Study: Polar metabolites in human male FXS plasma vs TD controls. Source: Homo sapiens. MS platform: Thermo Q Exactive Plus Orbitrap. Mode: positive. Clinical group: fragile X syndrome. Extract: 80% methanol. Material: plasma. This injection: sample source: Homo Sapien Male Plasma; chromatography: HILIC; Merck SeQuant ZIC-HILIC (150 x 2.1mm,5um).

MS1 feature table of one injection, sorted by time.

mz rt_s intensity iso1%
126.103 838 2.8e5 -
195.134 838 4.6e4 -
151.061 838 4.2e4 -
324.217 838 3.6e4 -
180.102 838 3.6e4 -
966.384 839 1.5e5 -
966.441 839 1.1e5 -
966.497 839 9.2e4 -
140.107 839 5.7e4 -
168.065 839 4.4e4 -
150.112 839 4.1e4 -
124.041 841 1.6e5 -
74.099 842 5.8e4 -
126.103 844 2.8e5 -
136.097 844 5.2e4 -
89.060 845 4.7e4 -
278.903 845 4.1e4 -
185.165 845 3.4e4 -
915.733 847 7.3e4 -
139.106 847 5.7e4 -
161.096 847 5.5e4 -
142.106 847 5.1e4 -
101.060 847 4.8e4 -
915.470 848 8.0e4 -
123.092 848 5.0e4 -
74.099 851 6.8e4 -
118.091 851 6.6e4 -
204.087 851 4.9e4 -
120.066 851 4.3e4 -
75.094 851 3.8e4 -
124.041 852 1.6e5 -
101.116 852 4.2e4 -
225.144 854 5.3e4 -
169.133 854 4.2e4 -
79.042 854 4.0e4 -
180.044 854 3.6e4 -
118.083 855 6.2e4 -
233.967 855 4.2e4 -
966.608 857 1.2e5 -
140.082 857 5.4e4 -
270.109 857 4.7e4 -
119.086 858 9.0e4 -
105.045 858 4.0e4 -
118.090 860 6.5e4 -
123.092 860 4.9e4 -
182.023 861 4.7e4 -
165.113 862 4.8e4 -
156.991 862 4.1e4 -
222.112 864 6.0e4 -
915.628 864 5.6e4 -
180.087 864 5.3e4 -
91.095 864 4.3e4 -
657.234 865 8.7e4 -
126.103 868 2.8e5 -
138.066 868 6.0e4 -
156.138 868 5.3e4 -
139.106 868 5.2e4 -
136.097 868 4.3e4 -
124.041 870 1.7e5 -
915.466 870 5.8e4 -
136.087 870 5.8e4 -
120.066 870 4.6e4 -
133.079 870 4.4e4 -
324.216 870 4.3e4 -
378.900 871 5.0e4 -
195.113 871 4.9e4 -
120.091 873 3.9e4 -
165.102 874 4.3e4 -
140.082 876 5.8e4 -
475.956 876 5.7e4 -
270.109 876 5.2e4 -
79.042 876 5.0e4 -
89.073 876 4.9e4 -
278.903 876 4.6e4 -
161.096 876 4.5e4 -
72.045 876 4.5e4 -
374.903 876 4.3e4 -
966.550 877 7.0e4 -
74.099 877 6.0e4 -
97.040 880 4.1e4 -
89.060 881 6.1e4 -
182.092 883 4.4e4 -
128.107 883 3.7e4 -
119.085 884 9.2e4 -
959.436 884 8.9e4 -
74.099 884 6.8e4 -
118.091 884 6.7e4 -
133.101 886 4.5e4 -
180.087 886 4.5e4 -
204.087 886 4.3e4 -
966.329 887 9.6e4 -
316.189 887 4.0e4 -
247.106 889 5.7e4 -
188.092 889 4.6e4 -
966.608 890 6.9e4 -
915.838 890 5.7e4 -
142.948 890 5.2e4 -
239.160 890 4.9e4 -
346.982 890 4.4e4 -
966.436 891 9.6e4 -
